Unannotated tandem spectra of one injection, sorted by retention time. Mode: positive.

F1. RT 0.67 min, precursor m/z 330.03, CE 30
50.53 [10]
62.96 [11]
63.01 [13]
66.03 [10]
73.82 [10]
74.24 [11]
76.96 [10]
77.45 [11]
77.49 [11]
80.94 [11]
84.69 [11]
86.17 [10]
107.92 [14]
133.07 [10]
144.56 [11]
145.64 [13]
199.96 [13]
220.66 [100]
239.39 [12]
301.49 [30]

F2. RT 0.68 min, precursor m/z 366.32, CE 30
60.48 [38]
62.94 [41]
63.15 [38]
63.17 [33]
65.90 [37]
66.62 [36]
66.94 [39]
68.16 [49]
71.03 [37]
77.54 [37]
78.12 [45]
81.74 [51]
87.63 [44]
88.04 [37]
102.59 [45]
104.06 [45]
108.70 [42]
132.13 [41]
133.97 [39]
134.57 [44]
163.68 [47]
203.05 [45]
212.96 [49]
223.41 [100]
223.42 [63]
242.57 [38]

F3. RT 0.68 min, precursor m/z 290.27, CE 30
54.94 [18]
62.98 [22]
63.65 [18]
68.14 [19]
69.77 [18]
71.72 [20]
75.03 [18]
77.42 [23]
82.31 [18]
88.47 [24]
92.89 [21]
114.44 [19]
126.40 [23]
141.05 [19]
149.19 [18]
158.15 [20]
167.18 [19]
185.02 [20]
209.31 [21]
222.01 [100]

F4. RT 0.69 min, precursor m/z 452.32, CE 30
54.46 [50]
56.35 [43]
67.15 [50]
68.15 [67]
74.01 [46]
84.48 [60]
92.68 [48]
106.80 [40]
109.79 [45]
113.25 [49]
168.56 [46]
190.06 [56]
208.07 [54]
225.25 [82]
225.26 [100]
269.26 [55]
278.54 [46]
383.37 [52]
408.88 [55]

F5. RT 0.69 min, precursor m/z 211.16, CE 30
51.36 [90]
54.48 [79]
56.02 [73]
65.48 [87]
65.51 [98]
67.76 [98]
68.21 [81]
68.88 [73]
71.23 [82]
84.59 [90]
84.59 [89]
85.33 [78]
90.67 [86]
92.25 [100]
96.68 [96]
107.65 [90]
138.63 [81]
147.40 [78]
199.19 [79]

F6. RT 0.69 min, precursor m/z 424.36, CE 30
51.57 [29]
64.11 [28]
68.62 [30]
88.97 [30]
184.63 [27]
186.62 [26]
221.71 [40]
221.72 [100]
238.95 [28]
262.64 [29]
284.38 [28]
285.53 [30]
291.34 [28]
301.48 [31]
333.24 [32]
406.96 [29]

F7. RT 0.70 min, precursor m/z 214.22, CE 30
51.03 [87]
51.05 [87]
51.46 [76]
52.77 [100]
53.35 [88]
63.87 [84]
65.16 [81]
70.33 [96]
95.07 [92]
160.59 [92]

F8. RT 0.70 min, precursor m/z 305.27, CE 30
65.68 [11]
68.75 [11]
76.73 [12]
77.51 [11]
77.54 [13]
88.13 [11]
99.65 [12]
99.79 [12]
191.77 [11]
198.24 [13]
207.30 [11]
209.34 [12]
220.88 [100]
270.15 [12]
301.49 [34]

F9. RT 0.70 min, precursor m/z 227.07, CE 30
56.86 [41]
59.17 [32]
59.59 [33]
61.96 [34]
65.46 [33]
70.98 [63]
77.17 [38]
81.55 [37]
84.02 [38]
84.57 [40]
91.32 [37]
93.66 [38]
147.24 [48]
188.30 [43]
224.63 [100]

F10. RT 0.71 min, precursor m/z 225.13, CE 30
58.79 [53]
65.94 [58]
68.62 [59]
74.74 [50]
77.63 [48]
85.05 [55]
89.50 [63]
99.87 [49]
103.05 [55]
161.81 [54]
182.50 [52]
224.84 [100]

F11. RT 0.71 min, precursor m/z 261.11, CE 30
50.02 [14]
60.13 [14]
61.36 [14]
62.99 [13]
63.03 [18]
65.54 [20]
68.18 [15]
68.24 [16]
68.28 [14]
72.49 [14]
74.28 [16]
75.03 [17]
76.64 [13]
77.43 [13]
77.45 [11]
77.48 [18]
124.67 [15]
158.01 [16]
167.10 [14]
168.86 [14]
184.95 [14]
221.10 [100]

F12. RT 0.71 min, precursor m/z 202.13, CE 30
54.66 [84]
57.15 [81]
60.43 [82]
60.54 [80]
68.63 [85]
74.69 [100]
74.80 [100]
81.23 [76]
83.42 [85]
85.90 [89]
89.72 [80]
95.40 [68]
96.53 [84]
102.80 [74]
111.86 [79]
135.82 [86]

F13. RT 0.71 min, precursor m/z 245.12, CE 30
54.32 [30]
60.30 [32]
62.94 [34]
62.97 [32]
64.95 [30]
70.98 [37]
74.13 [31]
80.50 [30]
84.60 [31]
102.27 [31]
119.61 [36]
131.15 [32]
131.36 [35]
157.10 [31]
225.08 [100]
241.25 [32]

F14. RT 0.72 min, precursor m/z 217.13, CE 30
50.61 [52]
50.67 [59]
53.63 [51]
55.37 [53]
56.67 [60]
59.92 [53]
62.88 [63]
62.94 [53]
65.37 [55]
68.06 [100]
76.25 [56]
77.25 [69]
77.37 [73]
81.31 [64]
84.61 [68]
114.74 [69]
114.74 [66]
146.68 [60]

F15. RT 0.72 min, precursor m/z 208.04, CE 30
62.89 [90]
65.73 [73]
68.16 [79]
68.28 [79]
71.27 [100]
78.31 [79]
82.04 [91]
96.35 [77]
97.53 [89]
133.97 [84]
168.21 [73]
178.76 [88]

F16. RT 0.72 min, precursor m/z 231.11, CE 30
51.83 [55]
56.32 [55]
58.61 [63]
62.89 [58]
62.96 [60]
64.60 [50]
65.32 [52]
73.95 [61]
82.58 [56]
89.93 [50]
121.11 [56]
124.31 [68]
138.86 [70]
160.85 [58]
169.11 [57]
203.69 [55]
223.76 [100]
223.78 [100]

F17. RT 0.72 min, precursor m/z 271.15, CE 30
51.16 [33]
53.00 [28]
59.19 [30]
64.68 [32]
65.25 [33]
65.98 [35]
66.02 [37]
67.32 [33]
68.38 [31]
68.72 [31]
68.75 [35]
68.89 [38]
82.45 [34]
83.80 [33]
85.31 [31]
87.06 [31]
91.45 [32]
97.02 [32]
102.10 [37]
106.20 [33]
122.51 [33]
171.28 [39]
223.76 [100]
259.59 [38]

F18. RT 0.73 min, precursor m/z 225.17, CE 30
54.35 [23]
55.56 [20]
55.56 [25]
60.61 [28]
64.43 [30]
65.67 [24]
98.26 [30]
113.44 [32]
158.69 [25]
191.87 [22]
221.19 [63]
221.20 [100]
224.85 [25]

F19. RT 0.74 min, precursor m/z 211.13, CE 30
56.34 [79]
61.01 [85]
61.44 [75]
62.67 [72]
66.09 [77]
68.16 [88]
68.29 [93]
70.40 [90]
71.20 [99]
76.31 [93]
77.22 [92]
77.42 [82]
80.61 [81]
80.88 [92]
92.99 [75]
102.31 [100]
104.23 [74]
116.65 [80]
150.70 [80]
158.13 [93]
184.27 [89]

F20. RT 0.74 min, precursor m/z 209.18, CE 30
57.99 [71]
61.13 [89]
63.15 [68]
64.71 [86]
66.09 [83]
68.66 [75]
68.74 [90]
71.55 [81]
72.61 [77]
96.79 [73]
102.10 [80]
108.58 [100]
119.59 [78]
122.56 [73]
123.23 [75]
124.23 [86]
134.98 [79]
137.03 [76]
176.25 [88]
200.33 [88]
204.14 [75]
208.91 [72]

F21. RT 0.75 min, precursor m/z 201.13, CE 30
54.71 [59]
58.40 [59]
60.90 [73]
62.90 [92]
62.93 [62]
65.52 [100]
65.71 [78]
68.16 [76]
68.17 [72]
68.21 [86]
91.03 [66]
95.91 [64]
98.30 [61]
99.81 [73]
102.10 [68]
125.61 [64]
183.57 [92]

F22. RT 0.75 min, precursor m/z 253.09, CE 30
52.41 [50]
63.45 [61]
63.57 [54]
63.57 [47]
68.87 [48]
70.95 [50]
78.02 [48]
128.26 [46]
135.64 [50]
138.41 [52]
143.59 [50]
151.27 [52]
224.14 [100]
250.42 [56]

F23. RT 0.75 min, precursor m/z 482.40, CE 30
51.05 [25]
65.13 [27]
65.30 [33]
65.60 [37]
65.64 [31]
68.34 [31]
68.35 [32]
71.19 [31]
74.18 [30]
99.88 [24]
109.77 [28]
131.61 [27]
152.96 [27]
158.36 [29]
169.36 [27]
221.60 [67]
221.62 [100]
271.38 [29]
296.97 [29]
299.86 [27]
301.49 [48]
469.27 [32]

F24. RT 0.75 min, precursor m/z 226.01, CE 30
51.82 [22]
62.83 [22]
68.12 [26]
68.12 [28]
68.18 [28]
77.42 [23]
99.04 [23]
125.57 [23]
133.52 [24]
150.27 [24]
156.96 [25]
162.06 [27]
174.60 [25]
222.47 [100]

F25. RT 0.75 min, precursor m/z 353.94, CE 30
50.25 [44]
52.96 [51]
60.24 [44]
61.08 [42]
61.65 [49]
63.45 [44]
63.63 [45]
64.46 [42]
68.78 [43]
68.90 [45]
74.68 [43]
75.60 [42]
98.20 [52]
99.15 [43]
129.02 [48]
131.09 [48]
132.41 [44]
153.54 [45]
172.29 [44]
222.45 [100]
222.47 [61]
225.02 [65]
279.21 [54]

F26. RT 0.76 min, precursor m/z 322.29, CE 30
59.18 [49]
62.44 [45]
62.78 [55]
67.68 [50]
81.73 [57]
90.24 [58]
101.79 [54]
104.45 [63]
107.66 [61]
109.43 [62]
137.45 [55]
194.20 [58]
216.91 [54]
219.98 [53]
222.13 [58]
223.86 [100]
292.96 [58]

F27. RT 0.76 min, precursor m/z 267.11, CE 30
64.14 [54]
65.16 [62]
67.88 [58]
67.88 [59]
70.67 [65]
80.41 [56]
89.11 [53]
95.25 [56]
96.80 [53]
101.82 [53]
117.41 [55]
118.88 [73]
123.67 [55]
139.09 [52]
157.54 [67]
173.64 [65]
215.59 [59]
225.48 [100]
225.49 [63]

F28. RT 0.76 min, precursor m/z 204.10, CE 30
51.29 [85]
57.48 [83]
60.34 [96]
60.85 [81]
63.16 [91]
63.26 [86]
71.54 [91]
73.76 [83]
76.01 [90]
77.43 [91]
77.63 [92]
86.90 [90]
94.16 [91]
130.38 [99]
134.89 [94]
145.99 [100]
171.32 [99]

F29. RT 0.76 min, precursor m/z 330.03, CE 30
54.15 [47]
56.98 [44]
58.20 [49]
64.92 [45]
75.30 [51]
79.94 [50]
80.74 [54]
82.91 [44]
104.91 [51]
124.36 [53]
129.86 [47]
175.22 [45]
211.03 [51]
225.51 [100]
286.94 [49]
292.78 [48]
314.73 [59]

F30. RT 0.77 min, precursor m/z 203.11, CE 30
51.61 [72]
56.67 [77]
56.70 [84]
60.93 [96]
61.08 [89]
66.49 [80]
68.20 [72]
68.20 [72]
68.81 [78]
69.87 [75]
74.78 [81]
101.58 [79]
104.83 [96]
118.29 [94]
118.52 [95]
140.29 [100]
155.03 [80]

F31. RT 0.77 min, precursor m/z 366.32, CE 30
52.49 [26]
65.55 [28]
68.18 [32]
68.19 [26]
68.26 [25]
71.06 [31]
74.13 [28]
77.38 [30]
80.44 [25]
87.03 [24]
93.02 [26]
98.63 [25]
99.41 [31]
103.36 [27]
107.65 [27]
121.31 [28]
147.93 [27]
190.39 [30]
223.41 [100]
249.29 [24]
273.27 [28]
301.49 [32]
310.06 [27]
312.92 [32]

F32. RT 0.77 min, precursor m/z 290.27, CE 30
51.93 [23]
62.47 [23]
62.83 [23]
63.03 [22]
65.53 [26]
65.53 [28]
68.13 [30]
68.24 [32]
74.12 [32]
74.17 [30]
77.31 [28]
77.38 [23]
84.49 [26]
112.70 [27]
121.81 [25]
127.19 [28]
175.70 [33]
193.48 [23]
222.01 [100]

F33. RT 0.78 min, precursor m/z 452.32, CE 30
59.30 [35]
62.91 [32]
62.91 [29]
63.99 [33]
65.41 [36]
65.44 [37]
65.45 [47]
69.71 [35]
73.92 [31]
74.10 [32]
77.22 [31]
91.13 [29]
99.77 [33]
103.34 [36]
107.11 [31]
108.03 [33]
133.81 [39]
137.18 [35]
141.17 [36]
143.61 [34]
160.71 [35]
219.22 [35]
225.26 [100]
236.49 [39]
251.22 [33]
417.41 [39]

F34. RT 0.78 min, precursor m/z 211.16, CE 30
50.82 [89]
51.29 [82]
62.61 [90]
62.95 [85]
65.45 [87]
65.47 [85]
65.52 [93]
72.00 [85]
91.58 [81]
97.38 [87]
97.86 [82]
99.51 [85]
100.81 [83]
107.53 [89]
127.05 [83]
150.65 [80]
151.56 [100]
158.06 [89]

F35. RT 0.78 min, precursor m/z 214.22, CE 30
62.87 [84]
65.44 [99]
67.52 [91]
73.99 [100]
102.35 [91]
104.90 [91]
126.17 [84]
175.72 [93]
190.82 [93]
208.02 [87]

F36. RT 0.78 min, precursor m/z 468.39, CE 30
50.82 [24]
52.64 [21]
55.89 [19]
61.24 [20]
63.50 [24]
68.80 [19]
69.25 [19]
71.77 [22]
99.26 [26]
167.35 [21]
221.37 [100]
221.38 [24]
228.30 [24]
284.05 [22]
301.48 [27]
301.50 [20]
356.37 [22]
405.64 [25]

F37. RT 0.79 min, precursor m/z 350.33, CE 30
60.24 [34]
63.19 [36]
66.15 [32]
70.70 [30]
71.87 [41]
74.83 [34]
75.26 [36]
80.51 [35]
80.53 [31]
101.77 [34]
118.53 [34]
124.90 [33]
220.02 [36]
222.50 [60]
222.51 [100]
225.02 [45]
252.70 [40]
274.45 [35]
301.49 [44]
343.12 [33]

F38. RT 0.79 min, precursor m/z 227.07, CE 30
53.33 [41]
58.74 [41]
60.39 [38]
65.56 [46]
66.09 [49]
66.26 [46]
77.60 [40]
88.57 [44]
97.45 [47]
217.69 [41]
223.12 [49]
223.16 [100]

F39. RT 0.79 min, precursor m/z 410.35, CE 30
58.79 [28]
59.68 [25]
60.30 [26]
61.84 [24]
63.49 [29]
64.42 [29]
66.06 [27]
68.78 [36]
79.98 [32]
84.68 [28]
102.10 [32]
103.02 [28]
103.34 [35]
113.26 [34]
160.35 [25]
216.01 [31]
221.84 [100]
221.86 [40]
301.49 [41]
320.53 [30]
331.61 [30]
362.63 [29]

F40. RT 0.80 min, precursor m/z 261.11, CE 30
58.40 [26]
63.01 [38]
63.04 [27]
63.09 [29]
65.60 [29]
66.46 [26]
68.15 [27]
68.31 [35]
68.31 [35]
68.31 [29]
68.32 [27]
69.45 [30]
71.14 [28]
71.91 [26]
72.37 [28]
74.68 [29]
87.90 [25]
92.97 [30]
122.47 [27]
221.10 [100]
221.11 [86]
242.17 [28]
252.72 [26]

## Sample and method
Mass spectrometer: Thermo Q Exactive HF-X Orbitrap
Study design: Lipidomics of plasma lipoprotein fractions separated by size exclusion chromatography from transgenic mice carrying human PNPLA3 I148M or wild-type PNPLA3. The aim is to compare triglyceride abundance across VLDL fractions to assess VLDL secretion differences.
Sample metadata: method: reversed phase C30, polarity switching; run type: pooled QC; material: Blood (plasma); sample source: Plasma VLDL Fraction; chromatography: Reversed phase; Thermo Accucore C30 (150 x 2.1 mm, 2.6 µm)
Data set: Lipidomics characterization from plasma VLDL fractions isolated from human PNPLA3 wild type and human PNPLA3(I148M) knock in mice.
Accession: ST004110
